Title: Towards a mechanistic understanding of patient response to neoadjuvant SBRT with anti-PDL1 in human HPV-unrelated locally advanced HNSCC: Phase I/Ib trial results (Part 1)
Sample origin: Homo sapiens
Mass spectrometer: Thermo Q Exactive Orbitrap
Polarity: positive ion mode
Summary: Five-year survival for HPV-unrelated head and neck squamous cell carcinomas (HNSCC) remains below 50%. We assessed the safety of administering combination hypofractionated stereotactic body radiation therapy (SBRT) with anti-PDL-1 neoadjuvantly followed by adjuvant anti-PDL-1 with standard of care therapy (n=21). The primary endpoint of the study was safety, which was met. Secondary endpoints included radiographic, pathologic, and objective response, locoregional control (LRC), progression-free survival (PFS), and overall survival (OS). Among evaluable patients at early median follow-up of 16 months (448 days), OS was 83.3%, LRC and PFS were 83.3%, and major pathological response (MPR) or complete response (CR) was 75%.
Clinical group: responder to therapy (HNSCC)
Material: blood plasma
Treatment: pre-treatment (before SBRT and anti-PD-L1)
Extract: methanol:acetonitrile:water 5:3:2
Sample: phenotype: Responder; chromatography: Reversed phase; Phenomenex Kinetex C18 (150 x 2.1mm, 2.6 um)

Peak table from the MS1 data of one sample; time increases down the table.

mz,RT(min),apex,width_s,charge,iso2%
755.539,2.07,1.2e4,4,-,-
610.183,2.07,1.1e4,4,-,-
773.553,2.07,1.1e4,3,-,-
251.200,2.07,1.1e4,2,-,-
788.670,2.07,9.1e3,4,-,-
569.343,2.07,9.2e3,3,-,-
225.148,2.08,1.3e4,2,-,-
111.044,2.08,9.0e3,3,-,-
103.132,2.08,8.9e3,6,-,-
327.008,2.09,8.0e4,2,-,-
329.005,2.09,6.9e4,2,-,-
268.263,2.09,6.0e4,6,-,-
146.118,2.09,5.5e4,3,-,-
225.196,2.09,5.3e4,6,-,-
311.185,2.09,4.6e4,2,-,-
331.002,2.09,2.3e4,2,-,-
312.253,2.09,1.8e4,9,-,-
737.578,2.09,1.6e4,4,-,-
194.154,2.09,1.4e4,2,-,-
242.211,2.09,1.2e4,2,-,-
124.076,2.09,1.1e4,3,-,-
800.671,2.09,1.0e4,2,-,-
836.612,2.09,1.0e4,4,-,-
172.133,2.09,1.0e4,2,-,-
226.180,2.09,9.7e3,3,-,-
258.279,2.09,9.7e3,3,-,-
190.050,2.09,9.6e3,4,-,-
329.316,2.09,9.4e3,3,-,-
723.539,2.09,8.8e3,6,-,-
393.286,2.09,8.8e4,2,-,-
421.317,2.09,5.7e4,2,1,-
376.259,2.09,4.4e4,2,-,-
283.238,2.09,3.7e4,3,-,-
305.222,2.09,3.2e4,2,-,-
282.279,2.09,2.3e4,7,-,-
270.315,2.09,2.1e4,2,-,-
129.139,2.09,1.6e4,3,-,-
449.349,2.09,1.4e4,1,-,-
122.925,2.09,1.4e4,9,-,-
112.896,2.09,1.3e4,10,-,-
354.318,2.09,1.1e4,4,-,-
120.081,2.09,1.0e4,3,-,-
106.951,2.09,9.9e3,5,-,-
134.097,2.09,7.9e3,8,-,-
134.060,2.09,7.8e3,14,-,-
387.193,2.10,4.7e4,2,-,-
778.535,2.10,1.2e4,4,-,-
432.238,2.11,2.0e5,4,1,4
460.269,2.11,1.8e5,4,1,5
453.167,2.11,3.3e4,2,-,-
177.055,2.11,2.0e4,2,-,-
488.301,2.11,1.0e4,2,-,-
153.139,2.11,9.6e3,6,-,-
295.190,2.11,2.0e4,2,-,-
304.300,2.14,8.4e4,3,1,-
286.144,2.14,7.4e4,3,-,-
372.310,2.14,2.1e4,2,-,-
172.170,2.14,2.1e4,3,-,-
316.284,2.14,2.0e4,3,-,-
137.132,2.14,1.6e4,2,-,-
298.274,2.14,1.2e4,4,-,-
179.106,2.14,1.0e4,2,-,-
213.196,2.14,7.8e3,2,-,-
183.174,2.14,6.9e3,4,-,-
82.946,2.14,4.5e3,2,-,-
213.185,2.14,4.2e3,5,-,-
437.193,2.15,6.4e4,6,1,-
119.086,2.15,4.9e4,5,-,-
281.138,2.15,3.5e4,3,1,-
454.171,2.15,1.1e4,4,-,-
299.149,2.15,8.6e3,4,-,-
153.127,2.15,6.6e3,6,-,-
135.117,2.15,4.9e3,5,-,-
212.201,2.15,1.4e5,2,1,-
585.270,2.15,8.1e3,2,-,-
256.227,2.16,1.7e4,3,-,-
258.279,2.16,1.3e4,3,-,-
798.537,2.16,9.1e3,10,-,-
96.045,2.16,4.8e3,4,-,-
720.586,2.16,4.1e3,4,-,-
83.082,2.17,6.0e3,3,-,-
100.113,2.17,5.6e3,7,-,-
149.060,2.18,8.3e3,3,-,-
278.248,2.19,2.3e5,3,1,-
256.300,2.19,1.4e5,3,1,-
398.326,2.19,3.0e4,3,-,-
318.240,2.19,2.7e4,3,-,-
302.232,2.19,1.7e4,4,-,-
261.221,2.19,1.5e4,3,-,-
285.206,2.19,9.6e3,3,-,-
341.316,2.19,9.3e3,4,-,-
312.159,2.19,9.2e3,2,-,-
307.188,2.19,8.2e3,2,-,-
352.357,2.20,1.5e4,6,-,-
616.176,2.20,3.1e4,10,1,-
279.207,2.20,1.9e4,2,-,-
195.102,2.20,9.9e3,3,-,-
296.295,2.20,8.5e3,6,-,-
114.063,2.20,5.5e3,6,-,-
194.117,2.21,4.4e3,4,-,-
294.243,2.22,6.9e4,4,1,-
424.342,2.22,5.9e4,2,1,-
357.279,2.22,2.1e4,2,-,-
298.347,2.22,1.6e4,4,-,-
316.225,2.22,1.5e4,4,-,-
281.165,2.23,3.8e4,4,-,-
186.185,2.24,7.8e3,4,-,-
101.108,2.26,8.0e3,8,-,-
103.087,2.26,6.7e3,4,-,-
114.063,2.26,6.3e3,5,-,-
802.534,2.26,5.5e3,8,-,-
391.284,2.27,6.8e3,2,-,-
194.092,2.27,5.8e3,4,-,-
127.112,2.27,5.2e3,3,-,-
280.263,2.27,2.6e5,3,1,-
263.237,2.27,1.9e4,3,-,-
343.332,2.27,1.6e4,2,-,-
140.011,2.27,1.0e4,2,-,-
170.118,2.27,8.2e3,7,-,-
162.090,2.27,6.5e3,4,-,-
136.083,2.27,5.7e3,3,-,-
267.172,2.28,4.9e4,3,-,-
320.256,2.28,4.1e4,3,-,-
181.026,2.28,1.5e4,17,-,-
232.985,2.29,1.6e4,9,-,-
235.169,2.29,1.0e4,6,-,-
170.096,2.29,6.1e3,13,-,-
111.067,2.29,5.8e3,3,-,-
163.075,2.30,1.1e4,3,-,-
206.058,2.30,6.1e3,9,-,-
318.240,2.31,2.1e4,3,-,-
391.108,2.31,7.7e3,3,-,-
296.258,2.32,6.7e4,3,1,-
120.081,2.32,9.2e3,7,-,-
198.107,2.32,7.7e3,6,-,-
332.331,2.33,3.4e4,3,-,-
340.357,2.33,1.9e4,5,-,-
366.373,2.33,1.8e4,3,-,-
253.227,2.33,1.6e4,5,-,-
83.082,2.33,1.5e4,7,-,-
402.358,2.33,1.5e4,2,-,-
219.174,2.33,1.1e4,2,-,-
167.129,2.33,7.3e3,6,-,-
400.342,2.33,6.5e4,2,1,-
82.639,2.33,1.9e4,6,-,-
272.258,2.33,1.3e4,5,-,-
200.201,2.33,1.1e4,10,-,-
395.399,2.33,1.0e4,2,-,-
136.076,2.34,1.7e4,7,-,-
137.065,2.34,1.0e4,19,-,-
301.141,2.35,2.0e4,3,-,-
390.112,2.35,1.3e4,16,-,-
144.138,2.35,8.8e3,16,-,-
207.033,2.35,8.6e3,9,-,-
248.059,2.35,8.5e3,18,-,-
132.085,2.35,7.9e3,4,-,-
119.053,2.35,6.0e3,5,-,-
84.045,2.36,2.2e5,8,-,-
190.050,2.36,1.4e4,4,-,-
214.108,2.36,1.1e4,7,-,-
299.062,2.36,1.0e4,14,-,-
196.119,2.36,1.0e4,29,-,-
160.097,2.36,8.9e3,20,-,-
111.044,2.36,7.3e3,2,-,-
122.060,2.36,7.2e3,6,-,-
116.046,2.36,6.9e3,4,-,-
146.060,2.36,6.8e3,4,-,-
74.061,2.36,2.5e5,11,-,-
68.050,2.36,1.5e5,7,-,-
279.159,2.36,6.4e4,3,1,-
149.023,2.36,6.0e4,3,-,-
83.040,2.36,2.4e4,5,-,-
205.086,2.36,1.8e4,3,-,-
299.079,2.36,1.5e4,33,-,-
224.067,2.36,1.4e4,18,-,-
156.102,2.36,1.1e4,22,-,-
786.656,2.36,6.6e3,3,-,-
264.090,2.37,2.3e4,6,-,-
184.957,2.37,1.1e4,14,-,-
169.108,2.37,9.6e3,9,-,-
426.357,2.38,1.5e5,3,1,-
812.614,2.38,9.3e3,5,-,-
531.408,2.38,9.3e3,2,-,-
147.079,2.38,6.8e3,2,-,-
281.051,2.38,1.2e4,10,-,-
538.149,2.38,1.0e4,12,-,-
315.093,2.38,9.5e3,17,-,-
109.064,2.38,8.8e3,9,-,-
169.072,2.38,7.1e3,7,-,-
180.065,2.38,7.1e3,14,-,-
83.081,2.39,2.3e4,8,-,-
595.135,2.39,1.2e4,23,-,-
767.576,2.39,1.1e4,3,-,-
128.045,2.39,1.1e4,11,-,-
256.263,2.39,1.0e4,31,-,-
546.354,2.39,9.8e3,2,-,-
326.378,2.40,3.4e4,2,-,-
241.074,2.40,1.0e4,11,-,-
802.534,2.40,1.0e4,3,-,-
192.101,2.40,8.3e3,8,-,-
136.076,2.40,1.6e4,5,-,-
101.108,2.40,1.3e4,7,-,-
119.082,2.40,1.2e4,10,-,-
73.049,2.40,9.1e3,13,-,-
118.065,2.40,8.9e3,5,-,-
87.045,2.40,8.4e3,3,-,-
147.077,2.40,8.1e3,10,-,-
138.907,2.40,6.9e3,4,-,-
86.037,2.40,6.8e3,7,-,-
133.086,2.40,6.7e3,4,-,-
109.059,2.40,6.4e3,3,-,-
118.070,2.41,3.7e4,14,-,-
77.044,2.41,2.8e4,7,-,-
284.331,2.41,2.4e4,3,-,-
83.040,2.41,2.3e4,3,-,-
135.003,2.41,2.0e4,16,-,-
92.035,2.41,1.9e4,9,-,-
76.059,2.41,1.5e4,14,-,-
116.058,2.41,1.4e4,11,-,-
215.128,2.41,1.2e4,19,-,-
115.070,2.41,1.1e4,26,-,-
154.050,2.41,9.8e3,5,-,-
126.074,2.41,9.7e3,17,-,-
157.080,2.41,7.8e3,5,-,-
156.042,2.42,1.4e4,8,-,-
170.056,2.42,1.2e4,21,-,-
112.896,2.42,1.1e4,10,-,-
136.022,2.42,9.7e3,19,-,-
189.087,2.42,8.2e3,7,-,-
140.127,2.42,8.1e3,23,-,-
174.149,2.42,6.5e3,4,-,-
280.263,2.43,2.3e4,3,-,-
82.639,2.43,2.1e4,10,-,-
83.487,2.43,2.0e4,5,-,-
298.274,2.43,1.9e4,5,-,-
320.256,2.43,1.7e4,3,-,-
139.158,2.43,1.1e4,4,-,-
141.015,2.43,9.4e3,4,-,-
281.247,2.43,9.0e3,5,-,-
480.308,2.43,7.9e3,3,-,-
103.956,2.43,7.5e3,3,-,-
99.045,2.44,1.3e4,37,-,-
124.059,2.44,1.1e4,22,-,-
105.045,2.44,1.1e4,3,-,-
140.035,2.44,1.0e4,2,-,-
122.084,2.44,9.9e3,7,-,-
160.080,2.44,9.3e3,9,-,-
111.044,2.44,8.4e3,3,-,-
114.043,2.44,7.4e3,5,-,-
167.082,2.44,7.2e3,3,-,-
84.045,2.45,2.7e5,7,-,-
166.086,2.45,1.2e4,32,-,-
115.076,2.45,1.0e4,25,-,-
89.060,2.45,8.8e3,9,-,-
72.058,2.45,7.5e3,3,-,-
133.051,2.45,7.1e3,5,-,-
66.035,2.45,6.9e3,3,-,-
168.113,2.45,6.6e3,5,-,-
79.042,2.45,5.9e3,6,-,-
610.184,2.46,2.1e4,15,-,-
322.077,2.46,1.5e4,19,-,-
170.117,2.46,1.0e4,9,-,-
136.076,2.47,1.3e4,3,-,-
356.070,2.47,1.0e4,17,-,-
281.051,2.47,9.0e3,12,-,-
219.107,2.47,7.7e3,5,-,-
116.046,2.47,7.6e3,3,-,-
381.986,2.47,5.2e3,3,-,-
104.107,2.48,2.8e5,2,1,-
480.157,2.48,1.2e4,2,-,-
122.925,2.48,8.0e3,2,-,-
140.037,2.48,7.5e3,5,-,-
343.295,2.48,2.8e4,14,-,-
155.107,2.48,1.0e4,11,-,-
227.154,2.48,8.4e3,7,-,-
86.085,2.48,8.2e3,8,-,-
162.077,2.48,6.0e3,5,-,-
172.133,2.49,2.9e4,2,-,-
188.128,2.49,1.1e4,2,-,-
767.576,2.49,8.8e3,4,-,-
367.991,2.49,8.3e3,4,-,-
172.170,2.49,7.2e3,5,-,-
118.065,2.50,1.0e4,5,-,-
538.150,2.50,9.6e3,4,-,-
136.075,2.51,1.6e4,15,-,-
132.003,2.51,9.2e3,5,-,-
169.072,2.51,6.8e3,3,-,-
155.101,2.52,9.8e3,20,-,-
214.108,2.52,8.4e3,5,-,-
111.044,2.52,8.5e3,4,-,-
154.990,2.52,7.8e3,11,-,-
207.033,2.52,7.1e3,4,-,-
654.331,2.53,8.8e4,2,1,-
637.305,2.53,4.4e4,2,-,-
659.287,2.53,2.8e4,2,-,-
83.040,2.53,2.7e4,9,-,-
682.363,2.53,2.0e4,2,-,-
832.581,2.53,9.1e3,5,-,-
138.906,2.53,8.2e3,5,-,-
111.067,2.53,8.2e3,10,-,-
132.987,2.54,1.2e4,28,-,-
72.058,2.54,7.0e3,4,-,-
116.053,2.55,9.2e3,5,-,-
136.083,2.55,9.2e3,15,-,-
206.058,2.55,7.6e3,6,-,-
228.232,2.56,1.7e4,5,-,-
531.274,2.56,1.5e4,2,-,-
166.061,2.56,1.2e4,19,-,-
142.050,2.56,1.1e4,27,-,-
346.308,2.56,9.7e3,3,-,-
147.079,2.56,8.3e3,5,-,-
86.072,2.56,7.9e3,2,-,-
192.088,2.56,7.1e3,3,-,-
178.072,2.56,6.0e3,4,-,-
360.362,2.56,1.2e4,3,-,-
232.119,2.56,1.1e4,22,-,-
161.078,2.56,5.7e3,3,-,-
126.030,2.57,7.0e3,4,-,-
83.487,2.58,1.5e4,3,-,-
142.123,2.58,8.5e3,6,-,-
162.066,2.58,8.2e3,7,-,-
89.035,2.58,6.6e3,5,-,-
828.551,2.58,3.9e4,7,-,-
675.676,2.58,3.7e4,3,1,-
770.565,2.58,3.0e4,14,-,-
424.363,2.58,2.0e4,5,-,-
840.523,2.58,1.4e4,16,-,-
675.543,2.58,1.2e4,11,-,-
281.165,2.58,1.1e4,2,-,-
725.556,2.58,1.1e4,9,-,-
480.308,2.58,9.9e3,4,-,-
204.124,2.58,9.2e3,3,-,-
216.923,2.58,7.8e3,4,-,-
542.321,2.60,3.8e4,9,-,-
118.065,2.60,1.4e4,14,-,-
90.092,2.60,1.1e4,19,-,-
802.534,2.60,1.0e4,7,-,-
182.081,2.60,1.0e4,13,-,-
831.568,2.60,1.0e4,7,-,-
538.150,2.60,8.5e3,3,-,-
430.390,2.61,2.3e4,3,-,-
829.554,2.61,1.8e4,11,-,-
832.581,2.61,1.0e4,3,-,-
136.112,2.61,9.3e3,11,-,-
194.140,2.61,8.7e3,5,-,-
814.687,2.61,7.1e3,3,-,-
104.107,2.61,2.5e5,2,1,-
80.949,2.61,1.2e5,30,-,-
520.340,2.61,1.2e5,26,1,-
82.946,2.61,4.5e4,11,-,-
146.118,2.61,4.4e4,2,-,-
735.572,2.61,4.4e4,7,-,-
785.588,2.61,3.1e4,7,-,-
428.373,2.61,2.9e4,2,-,-
766.573,2.61,2.6e4,5,-,-
150.128,2.61,1.8e4,10,-,-
156.042,2.61,1.6e4,5,-,-
119.082,2.61,1.4e4,7,-,-
766.535,2.61,1.2e4,3,-,-
798.539,2.61,1.1e4,7,-,-
752.557,2.61,1.1e4,15,-,-
811.600,2.61,9.6e3,7,-,-
153.139,2.61,9.3e3,4,-,-
120.081,2.61,9.3e3,4,-,-
158.056,2.61,8.2e3,5,-,-
69.046,2.62,7.9e4,21,-,-
90.977,2.62,5.0e4,33,-,-
82.639,2.62,1.6e4,7,-,-
73.077,2.62,1.2e4,9,-,-
112.896,2.62,1.1e4,7,-,-
160.097,2.62,1.0e4,12,-,-
354.319,2.62,8.0e3,2,-,-
97.077,2.63,2.9e5,12,-,-
113.060,2.63,6.3e4,10,-,-
280.263,2.63,2.1e4,3,-,-
136.076,2.63,1.6e4,12,-,-
158.964,2.63,1.4e4,28,-,-
160.080,2.63,1.1e4,10,-,-
227.154,2.63,1.1e4,10,-,-
85.062,2.63,8.3e3,12,-,-
83.040,2.63,2.5e4,7,-,-
468.389,2.63,1.8e4,5,-,-
380.337,2.63,1.8e4,5,-,-
543.325,2.63,1.4e4,9,-,-
268.263,2.63,1.3e4,27,-,-
702.562,2.63,1.3e4,14,-,-
838.509,2.63,1.2e4,5,-,-
776.606,2.63,1.2e4,4,-,-
767.576,2.63,1.2e4,10,-,-
110.084,2.63,1.2e4,26,-,-
497.343,2.63,1.1e4,3,-,-
744.552,2.63,9.2e3,11,-,-
83.082,2.64,2.2e4,10,-,-
121.975,2.64,1.9e4,23,-,-
390.112,2.64,9.6e3,6,-,-
269.107,2.65,7.0e3,3,-,-
336.326,2.65,1.8e4,4,-,-
132.003,2.65,8.8e3,7,-,-
113.091,2.65,7.1e3,4,-,-
83.082,2.66,2.0e4,3,-,-
